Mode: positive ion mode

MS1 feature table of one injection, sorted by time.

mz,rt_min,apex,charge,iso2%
498.505,16.84,6.9e1,-,-
598.494,16.84,4.2e1,-,-
696.701,16.84,4.1e1,-,-
530.862,16.84,3.5e1,-,-
577.555,16.85,9.2e1,-,-
534.504,16.85,9.0e1,-,-
508.498,16.85,7.3e1,-,-
587.535,16.86,6.6e1,-,-
129.990,16.86,4.4e1,-,-
265.962,16.87,9.4e1,-,-
692.687,16.87,8.6e1,-,-
656.614,16.88,8.2e1,-,-
626.639,16.88,7.6e1,-,-
575.515,16.89,7.8e1,-,-
492.455,16.89,4.7e1,-,-
572.516,16.90,7.5e1,-,-
129.995,16.90,4.5e1,-,-
391.297,16.90,4.4e1,-,-
146.980,16.90,3.7e1,-,-
597.597,16.91,9.5e1,-,-
649.631,16.91,8.7e1,-,-
651.625,16.91,7.0e1,-,-
506.476,16.91,5.9e1,-,-
487.351,16.91,4.0e1,-,-
605.899,16.91,3.7e1,-,-
870.766,16.91,2.8e1,-,-
499.514,16.91,2.6e1,-,-
614.565,16.92,8.8e1,-,-
509.475,16.92,3.6e1,-,-
688.679,16.93,9.4e1,-,-
508.489,16.93,7.1e1,-,-
496.489,16.94,7.5e1,-,-
642.607,16.95,9.3e1,-,-
706.716,16.95,8.3e1,-,-
663.452,16.95,3.0e1,-,-
510.509,16.96,9.0e1,-,-
567.562,16.96,8.6e1,-,-
603.557,16.96,8.5e1,-,-
589.541,16.96,8.0e1,-,-
692.713,16.96,7.6e1,-,-
613.559,16.96,7.1e1,-,-
355.273,16.96,3.6e1,-,-
462.841,16.96,2.4e1,-,-
677.662,16.97,7.4e1,-,-
559.512,16.97,5.2e1,-,-
563.543,16.98,7.8e1,-,-
103.960,16.98,2.1e1,-,-
670.647,17.00,6.7e1,-,-
504.461,17.00,3.8e1,-,-
731.682,17.01,3.9e1,-,-
456.446,17.01,2.7e1,-,-
512.521,17.02,9.6e1,-,-
686.659,17.03,8.7e1,-,-
702.679,17.04,9.5e1,-,-
494.471,17.04,6.4e1,-,-
770.809,17.04,6.2e1,-,-
102.091,17.04,3.3e1,-,-
532.482,17.05,9.5e1,-,-
701.675,17.05,6.1e1,-,-
508.496,17.06,9.3e1,-,-
549.526,17.06,8.8e1,-,-
959.578,17.06,7.7e1,-,-
537.533,17.06,7.3e1,-,-
492.456,17.06,4.4e1,-,-
748.751,17.06,3.8e1,-,-
706.707,17.06,9.7e1,1,-
689.646,17.06,8.4e1,-,-
500.514,17.06,4.3e1,-,-
144.988,17.07,9.3e1,-,-
720.721,17.07,6.9e1,-,-
634.884,17.08,8.2e1,-,-
760.730,17.08,4.0e1,-,-
716.703,17.09,9.3e1,-,-
698.656,17.09,7.8e1,-,-
906.825,17.09,4.8e1,-,-
629.565,17.10,8.9e1,-,-
712.670,17.10,5.9e1,-,-
677.686,17.11,7.8e1,-,-
537.923,17.11,5.3e1,-,-
741.887,17.12,4.8e1,-,-
401.935,17.12,4.7e1,-,-
517.444,17.12,3.7e1,-,-
452.428,17.12,3.5e1,-,-
669.636,17.12,7.2e1,-,-
605.896,17.13,5.6e1,-,-
778.530,17.13,5.2e1,-,-
748.515,17.13,4.7e1,-,-
103.957,17.14,3.0e1,-,-
518.469,17.16,5.8e1,-,-
786.787,17.16,3.1e1,-,-
532.492,17.17,9.7e1,-,-
558.508,17.17,8.9e1,-,-
667.680,17.17,8.2e1,-,-
730.722,17.17,7.6e1,-,-
533.474,17.17,6.3e1,-,-
488.390,17.17,4.5e1,-,-
643.602,17.17,9.2e1,-,-
706.692,17.17,8.3e1,-,-
684.630,17.17,7.1e1,-,-
541.550,17.17,6.9e1,-,-
470.482,17.17,3.9e1,-,-
611.616,17.18,9.4e1,-,-
537.515,17.18,9.3e1,-,-
639.621,17.18,7.5e1,-,-
645.628,17.19,9.5e1,-,-
657.602,17.19,8.3e1,-,-
537.931,17.19,5.5e1,-,-
708.760,17.19,4.8e1,-,-
144.988,17.20,8.3e1,-,-
677.670,17.20,7.9e1,-,-
573.528,17.20,7.0e1,-,-
488.406,17.21,4.0e1,-,-
129.990,17.22,5.5e1,-,-
575.537,17.23,9.2e1,-,-
539.542,17.23,9.3e1,-,-
694.512,17.23,8.9e1,-,-
756.715,17.23,4.5e1,-,-
731.698,17.23,3.4e1,-,-
542.563,17.24,8.2e1,-,-
544.490,17.24,6.2e1,-,-
516.450,17.24,4.5e1,-,-
129.994,17.25,5.2e1,-,-
613.523,17.25,4.4e1,-,-
706.717,17.26,9.4e1,-,-
643.587,17.26,8.5e1,-,-
525.531,17.26,7.7e1,-,-
605.897,17.26,5.0e1,-,-
787.802,17.26,2.4e1,-,-
495.465,17.27,4.6e1,-,-
498.492,17.28,6.1e1,-,-
599.494,17.28,3.9e1,-,-
738.674,17.28,3.4e1,-,-
740.716,17.28,4.5e1,-,-
527.501,17.28,4.3e1,-,-
422.349,17.29,9.8e1,-,-
480.465,17.29,5.8e1,-,-
400.317,17.29,3.9e1,-,-
102.091,17.29,2.8e1,-,-
696.688,17.30,7.7e1,-,-
703.697,17.30,6.1e1,-,-
754.726,17.31,4.2e1,-,-
683.563,17.31,2.8e1,-,-
326.880,17.33,4.3e1,-,-
385.298,17.33,2.5e1,-,-
641.586,17.33,8.8e1,-,-
545.485,17.33,6.6e1,-,-
520.486,17.34,9.5e1,-,-
729.687,17.34,4.4e1,-,-
675.663,17.35,8.7e1,-,-
720.743,17.35,8.1e1,-,-
707.682,17.35,4.8e1,-,-
945.837,17.35,4.2e1,-,-
102.084,17.36,3.1e1,-,-
547.499,17.37,6.5e1,-,-
679.688,17.38,9.8e1,-,-
535.501,17.38,8.7e1,-,-
492.459,17.38,6.1e1,-,-
717.731,17.38,5.5e1,-,-
129.990,17.38,5.3e1,-,-
502.439,17.38,3.1e1,-,-
626.522,17.39,5.4e1,-,-
543.430,17.39,3.3e1,-,-
737.715,17.39,2.8e1,-,-
561.516,17.40,8.3e1,-,-
511.507,17.40,6.4e1,-,-
1110.786,17.40,3.3e1,-,-
444.355,17.40,3.1e1,-,-
495.467,17.41,4.5e1,-,-
772.753,17.41,3.5e1,-,-
702.675,17.42,9.3e1,-,-
906.838,17.42,8.3e1,-,-
684.648,17.42,8.0e1,-,-
758.748,17.43,6.2e1,-,-
683.647,17.43,4.7e1,-,-
681.686,17.44,6.1e1,-,-
478.424,17.44,3.5e1,-,-
559.492,17.45,6.8e1,-,-
668.637,17.46,9.5e1,-,-
146.986,17.47,4.3e1,-,-
486.506,17.49,2.9e1,-,-
537.915,17.50,6.3e1,-,-
129.988,17.50,4.4e1,-,-
480.458,17.50,5.9e1,-,-
1042.788,17.50,5.4e1,-,-
685.642,17.50,5.1e1,-,-
557.455,17.50,4.5e1,-,-
1006.813,17.50,3.1e1,-,-
516.445,17.51,3.4e1,-,-
519.477,17.52,4.8e1,-,-
683.611,17.52,4.3e1,-,-
144.988,17.53,8.0e1,-,-
681.675,17.53,6.4e1,-,-
470.470,17.53,3.9e1,-,-
511.557,17.54,3.3e1,-,-
533.489,17.55,7.7e1,-,-
406.338,17.55,5.9e1,-,-
561.515,17.55,9.1e1,-,-
716.719,17.55,8.4e1,-,-
530.478,17.55,5.8e1,-,-
355.287,17.55,3.2e1,-,-
